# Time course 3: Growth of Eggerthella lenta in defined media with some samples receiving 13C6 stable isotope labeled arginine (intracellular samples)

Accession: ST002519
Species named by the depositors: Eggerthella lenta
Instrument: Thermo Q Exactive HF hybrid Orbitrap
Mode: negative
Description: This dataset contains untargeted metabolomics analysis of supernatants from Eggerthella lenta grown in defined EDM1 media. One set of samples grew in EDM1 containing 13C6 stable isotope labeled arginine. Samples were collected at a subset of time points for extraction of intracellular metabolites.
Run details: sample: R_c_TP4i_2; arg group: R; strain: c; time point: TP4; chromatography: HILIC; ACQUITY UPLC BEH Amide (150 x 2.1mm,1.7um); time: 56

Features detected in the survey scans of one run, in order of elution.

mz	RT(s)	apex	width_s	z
178.916	125	1.7e4	11	-
261.875	125	1.7e4	9	-
235.933	125	1.4e4	8	-
127.015	125	1.3e4	29	-
243.970	126	8.1e4	8	-
213.884	126	7.3e4	20	-
180.034	126	5.5e4	8	-
273.884	126	5.3e4	8	-
319.889	126	4.7e4	8	-
315.931	126	4.1e4	7	-
166.892	126	3.3e4	10	-
165.929	126	2.8e4	6	-
71.014	126	2.2e4	11	-
184.915	126	1.8e4	14	-
310.860	126	1.6e4	6	-
256.893	126	1.5e4	19	-
181.912	126	1.5e4	7	-
241.826	127	1.0e5	9	-
269.907	127	6.4e4	8	-
214.937	127	5.0e4	12	-
241.880	127	4.6e4	6	-
294.897	127	3.7e4	14	-
216.884	127	3.7e4	9	-
244.904	127	3.7e4	8	-
206.922	127	2.8e4	14	-
136.892	127	2.0e4	12	-
356.829	127	1.7e4	33	-
219.930	127	1.6e4	19	-
157.872	127	1.6e4	15	-
374.837	127	1.4e4	11	-
60.725	127	1.4e4	7	-
220.927	127	1.3e4	12	-
213.073	128	1.3e4	8	-
122.894	128	1.2e5	14	-
282.841	128	1.1e5	11	-
243.827	128	4.9e4	11	-
119.908	128	2.7e4	3	-
233.155	128	2.1e4	13	-
201.906	128	1.8e4	11	-
186.898	129	9.9e4	19	-
314.818	129	2.2e4	3	-
193.927	129	1.3e4	4	-
296.892	130	1.8e4	5	-
187.098	131	1.8e4	34	-
196.922	131	1.7e4	34	-
297.828	131	1.7e4	4	-
156.963	131	1.7e4	6	-
136.040	131	1.3e4	36	-
118.051	132	1.7e5	19	-
89.025	132	1.4e5	48	-
218.877	132	3.6e4	31	-
353.849	132	2.6e4	58	-
137.024	132	2.4e4	24	-
146.971	132	2.0e4	9	-
290.854	132	1.9e4	32	-
302.899	132	1.5e4	14	-
187.908	132	1.5e4	17	-
165.075	132	1.5e4	16	-
127.870	132	1.5e4	32	-
313.120	132	1.4e4	6	-
196.853	132	1.3e4	11	-
140.986	133	5.1e4	37	-
188.862	133	4.5e4	28	-
172.016	133	4.4e4	7	-
153.900	133	3.5e4	31	-
147.030	133	2.9e4	6	-
192.933	133	2.1e4	7	-
187.814	133	2.0e4	11	-
360.882	133	1.9e4	10	-
333.839	133	1.8e4	13	-
212.135	133	1.7e4	5	-
171.066	133	1.6e4	22	-
112.040	133	1.5e4	11	-
342.854	133	1.4e4	9	-
101.952	133	1.3e4	40	-
176.039	133	1.2e4	11	-
190.882	133	3.2e4	22	-
113.009	133	2.3e4	5	-
326.037	133	2.1e4	23	-
190.979	133	2.0e4	11	-
188.949	133	1.6e4	4	-
146.907	133	1.4e4	7	-
199.887	134	4.0e4	30	-
171.947	134	2.8e4	4	-
146.906	134	2.2e4	27	-
267.875	134	1.6e4	10	-
190.939	134	1.5e4	4	-
175.098	134	1.3e4	8	-
343.022	136	5.7e4	8	1
265.877	136	4.6e4	36	-
146.972	136	2.3e4	22	-
173.008	136	2.2e4	7	-
255.990	136	2.0e4	9	-
194.856	136	1.7e4	25	-
340.855	136	1.5e4	17	-
187.910	136	1.5e4	6	-
143.952	136	1.4e4	36	-
350.868	136	1.4e4	31	-
165.001	136	1.3e4	10	-
112.981	136	1.3e4	8	-
186.864	136	1.2e4	6	-
146.924	136	1.7e5	81	-
265.851	136	1.0e5	29	-
91.019	136	5.4e4	13	-
348.860	136	2.7e4	49	-
388.842	136	2.4e4	37	-
156.997	136	1.9e4	10	-
199.028	136	1.7e4	11	-
112.991	136	1.7e4	5	-
187.889	136	1.7e4	23	-
403.832	136	1.5e4	10	-
376.813	136	1.5e4	8	-
261.813	136	1.4e4	27	-
192.911	136	1.4e4	6	-
197.890	137	1.2e5	36	-
109.030	137	5.2e4	68	-
386.842	137	4.5e4	92	-
165.023	137	3.5e4	15	-
214.821	137	1.6e4	10	-
157.051	137	1.4e4	17	-
321.872	138	1.4e4	10	-
145.862	139	1.5e4	12	-
319.828	139	1.3e4	25	-
349.868	140	7.3e4	35	-
111.013	140	3.5e4	5	-
186.114	140	1.3e4	48	-
245.067	140	1.3e4	11	-
121.004	141	1.5e4	26	-
258.951	142	7.6e4	6	-
98.949	142	6.7e4	123	-
212.945	142	2.6e4	6	-
210.916	142	2.5e4	6	-
203.093	142	2.2e4	14	-
191.001	142	1.9e4	131	-
118.924	142	1.9e4	14	-
192.933	142	1.9e4	7	-
142.944	142	1.6e4	20	-
276.018	142	1.6e4	13	-
114.020	142	1.4e4	26	-
264.889	142	1.3e4	20	-
187.936	142	1.3e4	14	-
319.936	142	1.2e4	6	-
112.017	142	1.6e5	6	-
129.056	142	1.4e5	75	1
130.051	142	1.2e5	57	-
297.954	142	1.1e5	6	-
256.950	142	9.6e4	6	-
96.960	142	9.2e4	15	-
225.898	142	9.2e4	14	-
129.936	142	6.2e4	8	-
136.910	142	5.7e4	35	-
82.954	142	5.5e4	7	-
285.909	142	5.3e4	29	-
233.936	142	4.9e4	25	-
275.880	142	4.4e4	29	-
88.004	142	3.2e4	123	-
227.895	142	3.1e4	6	-
190.889	142	3.0e4	14	-
260.946	142	3.0e4	6	-
179.007	142	2.8e4	6	-
146.997	142	2.5e4	6	-
452.864	142	2.4e4	5	-
408.824	142	2.2e4	11	-
255.091	142	2.2e4	6	-
251.948	142	2.2e4	6	-
324.938	142	2.1e4	6	-
258.819	142	2.1e4	29	-
102.933	142	2.0e4	3	-
115.004	142	2.0e4	31	-
238.858	142	1.9e4	23	-
271.922	142	1.7e4	12	-
335.862	142	1.7e4	28	-
225.013	142	1.6e4	4	-
188.888	142	1.5e4	25	-
284.969	142	1.5e4	3	-
339.200	142	1.4e4	26	-
334.864	142	1.4e4	23	-
417.855	142	1.3e4	8	-
118.051	143	1.5e5	10	-
208.919	143	3.7e4	6	-
174.016	143	3.7e4	7	-
112.964	143	3.5e4	6	-
183.033	143	3.3e4	8	-
126.881	143	3.0e4	26	-
165.022	143	2.7e4	6	-
213.879	143	2.2e4	5	-
84.951	143	2.2e4	9	-
351.868	143	2.1e4	11	-
171.932	143	2.1e4	6	-
146.906	143	2.0e4	18	-
178.051	143	2.0e4	5	-
298.943	143	2.0e4	30	-
138.907	143	2.0e4	13	-
217.108	143	1.8e4	5	-
277.877	143	1.8e4	28	-
404.881	143	1.6e4	5	-
248.887	143	1.5e4	31	-
126.936	143	1.4e4	12	-
180.900	143	1.0e5	93	-
112.963	143	3.5e4	10	-
